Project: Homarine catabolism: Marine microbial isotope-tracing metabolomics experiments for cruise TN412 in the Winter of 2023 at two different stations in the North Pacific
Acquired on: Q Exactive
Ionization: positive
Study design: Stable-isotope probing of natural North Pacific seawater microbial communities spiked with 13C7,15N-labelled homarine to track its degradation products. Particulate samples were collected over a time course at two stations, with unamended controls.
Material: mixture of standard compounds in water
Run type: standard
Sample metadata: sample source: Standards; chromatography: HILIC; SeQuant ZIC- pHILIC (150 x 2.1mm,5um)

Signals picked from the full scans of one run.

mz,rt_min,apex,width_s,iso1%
84.081,4.23,2.7e4,27,-
107.967,4.25,3.4e4,16,-
104.037,4.26,3.1e4,27,-
108.081,4.26,3.0e4,37,-
114.113,4.26,2.6e4,7,-
151.097,4.29,4.3e4,71,-
342.202,4.29,2.9e4,10,-
168.069,4.31,5.6e4,16,-
123.041,4.31,3.4e4,20,-
355.368,4.32,2.5e4,14,-
118.123,4.36,4.6e4,50,-
244.264,4.36,2.9e4,34,-
484.058,4.37,3.9e4,56,-
149.060,4.37,2.6e4,15,-
62.982,4.39,5.9e4,71,-
144.928,4.40,2.9e4,6,-
87.092,4.42,1.5e5,5,-
101.071,4.42,8.9e4,5,-
111.092,4.42,6.4e4,17,-
97.076,4.42,5.3e4,16,-
117.066,4.42,3.7e4,30,-
356.989,4.42,3.1e4,40,-
87.056,4.42,2.7e4,27,-
436.342,4.42,2.7e4,8,-
114.128,4.42,2.6e4,27,-
156.991,4.43,3.4e4,29,-
128.954,4.45,1.6e5,68,-
360.987,4.45,3.4e4,34,-
84.081,4.45,2.5e4,6,-
112.062,4.46,5.6e4,23,-
172.061,4.46,3.2e4,32,-
429.279,4.46,2.4e4,9,-
717.126,4.46,2.4e4,19,-
119.069,4.48,1.3e5,53,-
149.117,4.48,2.9e4,29,-
536.166,4.48,2.4e4,11,-
239.149,4.49,2.9e4,23,-
198.185,4.51,5.7e4,23,-
279.159,4.51,5.2e4,48,-
191.111,4.51,4.3e4,17,-
102.128,4.51,2.8e4,20,-
445.165,4.52,9.9e4,48,-
171.138,4.52,3.9e4,64,-
265.104,4.52,3.6e4,6,-
316.285,4.52,2.7e4,17,-
144.102,4.54,3.1e4,18,-
424.263,4.54,2.7e4,17,-
288.013,4.54,2.6e4,21,-
96.081,4.55,9.7e4,46,-
340.268,4.55,2.9e4,31,-
172.153,4.55,2.7e4,9,-
157.097,4.57,3.6e4,25,-
680.480,4.57,2.9e4,22,-
103.095,4.57,2.8e4,16,-
475.297,4.57,2.7e4,26,-
77.039,4.58,3.2e4,85,-
315.301,4.60,4.4e4,33,-
532.439,4.60,4.2e4,93,-
226.053,4.60,3.3e4,12,-
405.199,4.62,4.5e4,31,-
114.113,4.62,2.9e4,20,-
112.176,4.62,2.8e4,12,-
285.098,4.62,2.4e4,8,-
112.421,4.63,5.6e4,20,-
158.081,4.63,2.4e4,16,-
114.128,4.65,2.6e4,10,-
281.150,4.66,6.2e4,25,-
95.019,4.66,3.4e4,31,-
166.975,4.66,2.7e4,34,-
180.102,4.68,2.6e4,7,-
190.050,4.69,3.4e4,12,-
102.128,4.69,3.4e4,18,-
152.071,4.69,2.8e4,21,-
87.056,4.69,2.7e4,9,-
144.102,4.69,2.6e4,5,-
98.060,4.69,2.5e4,23,-
130.050,4.71,6.8e4,11,-
313.996,4.72,6.3e4,27,-
212.033,4.72,5.6e4,31,-
112.200,4.72,4.2e4,25,-
110.072,4.72,3.8e4,11,-
138.066,4.72,2.7e4,27,-
97.992,4.72,2.6e4,4,-
124.039,4.74,4.7e4,27,-
355.368,4.74,4.1e4,16,-
257.267,4.74,4.1e4,19,-
215.087,4.74,3.2e4,5,-
172.060,4.75,3.6e4,10,-
84.058,4.75,2.8e4,6,-
112.421,4.77,4.9e4,5,-
128.071,4.77,4.3e4,33,-
99.092,4.77,3.8e4,79,-
340.348,4.77,3.6e4,37,-
112.024,4.77,3.3e4,34,-
89.060,4.77,3.0e4,8,-
108.081,4.77,3.0e4,20,-
73.077,4.77,2.9e4,13,-
241.155,4.78,1.4e5,314,-
139.018,4.78,3.9e4,19,-
362.984,4.78,2.7e4,21,-
111.067,4.80,3.5e4,66,-
110.097,4.81,8.3e4,30,-
112.174,4.81,7.0e4,5,-
143.040,4.81,3.5e4,15,-
150.027,4.81,3.3e4,17,-
112.040,4.81,3.0e4,10,-
144.928,4.81,2.6e4,11,-
112.049,4.83,7.2e4,7,-
112.421,4.83,4.4e4,7,-
92.058,4.83,3.2e4,56,-
142.123,4.83,3.0e4,28,-
117.066,4.83,2.6e4,14,-
123.041,4.83,2.5e4,12,-
159.030,4.83,2.3e4,11,-
112.002,4.86,3.0e4,26,-
129.066,4.87,6.3e4,27,-
88.113,4.89,8.1e4,109,-
103.087,4.89,6.2e4,103,-
116.017,4.89,3.5e4,76,-
160.097,4.89,3.2e4,42,-
239.149,4.89,3.1e4,5,-
230.140,4.89,2.7e4,17,-
332.185,4.89,2.6e4,5,-
152.047,4.90,3.5e4,23,-
265.104,4.90,3.4e4,16,-
65.027,4.90,2.6e4,23,-
125.090,4.90,2.6e4,18,-
68.050,4.93,5.8e4,24,-
215.088,4.93,3.6e4,9,-
84.064,4.95,1.1e5,206,-
384.403,4.95,3.6e4,7,-
415.211,4.95,2.7e4,6,-
130.050,4.98,9.1e4,26,-
110.097,4.98,8.5e4,138,-
134.064,4.98,3.8e4,26,-
106.053,5.00,2.9e4,10,-
139.988,5.01,4.7e4,85,-
150.027,5.01,3.2e4,5,-
112.421,5.03,4.6e4,9,-
153.139,5.03,3.6e4,58,-
93.045,5.03,3.5e4,56,-
114.128,5.03,2.9e4,7,-
111.056,5.04,8.7e4,68,-
166.975,5.04,2.9e4,5,-
104.037,5.04,2.6e4,5,-
95.025,5.06,1.6e5,166,-
313.143,5.06,6.0e4,36,-
67.042,5.06,4.3e4,42,-
178.986,5.06,3.5e4,9,-
310.311,5.06,3.4e4,36,-
199.169,5.07,4.9e4,25,-
157.097,5.07,3.7e4,15,-
116.071,5.07,3.7e4,5,-
149.117,5.07,3.5e4,7,-
481.187,5.09,7.9e4,23,-
392.288,5.09,5.3e4,105,-
319.055,5.09,5.2e4,40,-
540.067,5.09,4.7e4,20,-
424.264,5.09,2.9e4,7,-
519.087,5.10,6.8e4,26,-
203.103,5.10,5.9e4,46,-
130.086,5.10,4.3e4,20,-
213.160,5.10,4.3e4,10,-
506.040,5.12,4.0e4,13,-
109.076,5.13,4.1e4,9,-
360.987,5.15,4.4e4,40,-
356.989,5.16,2.9e4,7,-
114.113,5.16,2.4e4,7,-
119.036,5.19,1.1e5,29,-
128.071,5.19,4.6e4,16,-
112.421,5.19,3.8e4,5,-
176.035,5.19,3.8e4,16,-
96.045,5.19,3.7e4,19,-
897.990,5.19,3.6e4,26,-
290.086,5.21,8.5e4,24,-
227.225,5.21,3.4e4,9,-
422.153,5.22,4.5e4,9,-
329.280,5.22,4.1e4,82,-
112.200,5.22,3.6e4,84,-
134.064,5.25,3.8e4,12,-
137.059,5.27,8.3e4,27,-
785.180,5.27,5.6e4,18,-
269.247,5.27,4.1e4,29,-
366.063,5.28,1.3e5,26,-
111.092,5.28,5.2e4,14,-
213.094,5.28,4.5e4,126,-
356.989,5.28,3.5e4,19,-
621.147,5.28,3.2e4,8,-
143.040,5.28,3.1e4,15,-
401.248,5.28,3.1e4,41,-
93.045,5.28,2.9e4,55,-
149.117,5.30,3.9e4,7,-
215.088,5.30,3.9e4,16,-
193.134,5.31,7.8e4,89,-
112.421,5.31,5.5e4,12,-
372.078,5.31,3.5e4,12,-
288.290,5.31,2.4e4,21,-
645.205,5.33,1.1e5,9,-
73.065,5.33,5.1e4,35,-
461.181,5.33,4.1e4,9,-
313.996,5.33,4.1e4,5,-
164.136,5.33,3.3e4,44,-
257.153,5.34,6.1e4,21,-
285.200,5.34,3.7e4,42,-
167.107,5.34,2.3e4,10,-
506.236,5.36,4.6e4,13,-
97.992,5.36,2.7e4,6,-
106.053,5.36,2.5e4,9,-
157.097,5.37,3.8e4,18,-
368.042,5.37,3.4e4,12,-
362.984,5.37,2.8e4,10,-
400.244,5.39,1.2e5,278,-
128.038,5.39,7.3e4,11,-
115.123,5.39,5.7e4,98,-
201.127,5.39,5.1e4,15,-
135.102,5.39,4.7e4,9,-
418.946,5.39,4.4e4,17,-
199.181,5.39,3.2e4,41,-
272.094,5.39,2.9e4,8,-
310.310,5.39,2.7e4,25,-
142.123,5.39,2.5e4,16,-
195.088,5.40,4.8e4,27,-
358.234,5.40,3.2e4,34,-
89.060,5.40,3.1e4,21,-
114.113,5.40,3.1e4,10,-
217.089,5.40,2.8e4,13,-
399.109,5.42,4.8e4,21,-
196.002,5.42,3.7e4,16,-
476.067,5.42,3.3e4,15,-
145.064,5.42,3.2e4,6,-
227.222,5.42,2.5e4,8,-
384.221,5.42,2.4e4,11,-
223.977,5.44,1.4e5,207,-
356.188,5.45,9.4e4,15,-
264.979,5.45,6.3e4,15,-
228.123,5.45,4.8e4,26,-
255.068,5.45,4.4e4,12,-
260.023,5.45,3.8e4,14,-
520.355,5.45,3.5e4,15,-
302.934,5.45,3.0e4,18,-
112.421,5.47,5.5e4,5,-
340.348,5.47,3.5e4,31,-
122.097,5.47,3.4e4,14,-
262.144,5.47,3.3e4,17,-
423.166,5.47,3.3e4,11,-
630.034,5.47,3.1e4,8,-
383.218,5.48,9.7e4,124,-
96.081,5.48,8.1e4,9,-
315.158,5.48,4.4e4,18,-
310.036,5.48,4.0e4,15,-
315.301,5.51,3.8e4,32,-
241.004,5.51,3.7e4,32,-
134.064,5.51,3.2e4,10,-
103.095,5.51,2.5e4,7,-
112.201,5.53,3.8e4,8,-
355.368,5.53,3.1e4,5,-
208.170,5.53,2.5e4,26,-
532.440,5.54,3.9e4,37,-
498.048,5.56,7.0e4,22,-
111.805,5.56,6.9e4,10,-
112.421,5.56,6.8e4,7,-
492.324,5.56,6.1e4,36,-
233.112,5.56,2.8e4,8,-
114.113,5.56,2.7e4,5,-
111.092,5.57,1.4e5,5,-
367.094,5.57,1.3e5,4,-
87.092,5.57,1.0e5,4,-
168.069,5.57,4.8e4,24,-
109.076,5.57,4.3e4,17,-
112.025,5.57,4.2e4,96,-
158.154,5.57,3.3e4,55,-
127.087,5.57,2.8e4,5,-
138.066,5.57,2.5e4,26,-
87.056,5.59,3.3e4,16,-
432.238,5.59,2.7e4,28,-
186.222,5.59,2.7e4,12,-
336.326,5.60,7.6e4,84,-
257.267,5.60,4.0e4,41,-
97.065,5.60,3.9e4,10,-
150.027,5.60,3.5e4,39,-
420.332,5.60,3.0e4,11,-
171.138,5.62,3.5e4,50,-
101.108,5.62,2.7e4,8,-
506.040,5.63,3.6e4,10,-
130.086,5.63,3.5e4,41,-
190.050,5.63,2.8e4,17,-
112.421,5.65,4.7e4,8,-
365.207,5.65,4.6e4,43,-
62.982,5.65,3.0e4,37,-
85.077,5.66,4.0e4,61,-
65.027,5.66,3.3e4,23,-
316.188,5.68,2.5e4,5,-
213.910,5.69,3.3e4,13,-
67.030,5.69,2.7e4,8,-
183.102,5.69,2.3e4,11,-
109.102,5.72,3.4e4,46,-
110.072,5.72,2.8e4,13,-
239.149,5.72,2.7e4,8,-
180.102,5.72,2.7e4,15,-
355.368,5.72,2.4e4,6,-
172.884,5.74,1.3e5,15,-
313.996,5.74,6.4e4,38,-
356.989,5.74,3.5e4,26,-
158.081,5.74,3.0e4,20,-
112.050,5.76,6.9e4,8,-
384.358,5.76,4.0e4,38,-
112.062,5.76,3.7e4,32,-
152.047,5.76,3.1e4,21,-
112.076,5.76,2.4e4,5,-
261.121,5.77,1.3e5,32,-
383.971,5.77,6.6e4,14,-
112.174,5.77,6.4e4,7,-
193.002,5.77,4.0e4,17,-
223.096,5.77,3.6e4,37,-
130.050,5.77,2.7e4,5,-
330.264,5.77,2.4e4,11,-
176.092,5.80,1.6e5,27,-
245.095,5.80,3.5e4,14,-
178.986,5.80,3.5e4,44,-
134.064,5.80,3.0e4,10,-
335.978,5.82,3.1e4,36,-
106.053,5.82,2.9e4,42,-
241.003,5.83,2.8e4,5,-
87.092,5.86,9.5e4,5,-
117.066,5.86,4.1e4,48,-
484.058,5.86,3.8e4,38,-
99.092,5.86,3.7e4,47,-
288.013,5.86,3.7e4,18,-
239.149,5.86,3.2e4,13,-
227.218,5.86,2.3e4,16,-
294.952,5.88,9.0e4,20,-
101.108,5.88,2.7e4,15,-
112.421,5.89,4.4e4,13,-
506.040,5.89,3.2e4,16,-
360.987,5.91,4.3e4,22,-
116.017,5.91,3.2e4,35,-
415.212,5.91,3.2e4,6,-
160.097,5.91,2.4e4,7,-
319.055,5.92,4.4e4,11,-
107.967,5.92,4.4e4,11,-
87.056,5.92,2.8e4,29,-
387.117,5.94,5.2e4,11,-
215.088,5.94,3.0e4,15,-
530.143,5.94,2.5e4,5,-
445.165,5.95,7.2e4,16,-
114.055,5.95,4.8e4,37,-
233.112,5.95,3.6e4,7,-
230.140,5.95,3.4e4,48,-
217.089,5.95,3.2e4,29,-
355.369,5.95,3.0e4,22,-
340.348,5.95,2.8e4,15,-
89.108,5.97,5.2e4,20,-
112.200,5.97,3.5e4,27,-
399.109,5.97,2.9e4,15,-
424.263,6.00,3.6e4,10,-
123.041,6.00,3.4e4,28,-
223.096,6.01,3.8e4,11,-
145.985,6.01,2.4e4,13,-
149.117,6.03,3.0e4,25,-
176.030,6.05,9.7e4,17,-
193.095,6.05,8.2e4,25,-
112.174,6.05,6.5e4,11,-
128.954,6.05,5.8e4,25,-
134.064,6.05,4.0e4,5,-
265.104,6.05,2.6e4,15,-
133.069,6.06,4.2e4,26,-
112.025,6.06,3.8e4,10,-
342.202,6.06,3.4e4,44,-
112.076,6.06,2.9e4,6,-
112.421,6.08,5.2e4,16,-
163.062,6.08,4.9e4,22,-
532.440,6.08,3.4e4,4,-
292.014,6.09,1.3e5,165,-
220.133,6.09,8.6e4,159,-
114.113,6.09,3.7e4,14,-
178.986,6.09,3.5e4,8,-
141.114,6.09,3.4e4,16,-
64.017,6.12,5.1e4,12,-
143.082,6.14,9.3e4,20,-
105.074,6.14,7.4e4,62,-
365.207,6.14,4.0e4,8,-
138.477,6.15,3.5e4,7,-
234.185,6.17,7.0e4,23,-
195.088,6.17,4.9e4,9,-
423.084,6.18,1.3e5,32,-
96.081,6.18,9.7e4,57,-
312.041,6.18,7.8e4,33,-
257.153,6.18,6.7e4,13,-
112.421,6.18,5.4e4,4,-
142.086,6.20,6.2e4,15,-
612.091,6.20,5.1e4,8,-
227.213,6.21,4.3e4,10,-
88.051,6.21,4.0e4,18,-
216.096,6.21,3.3e4,32,-
384.072,6.23,1.1e5,34,-
423.183,6.23,8.2e4,21,-
479.192,6.24,7.0e4,6,-
193.002,6.24,5.3e4,11,-
82.053,6.26,5.1e4,31,-
67.055,6.28,9.2e4,218,-
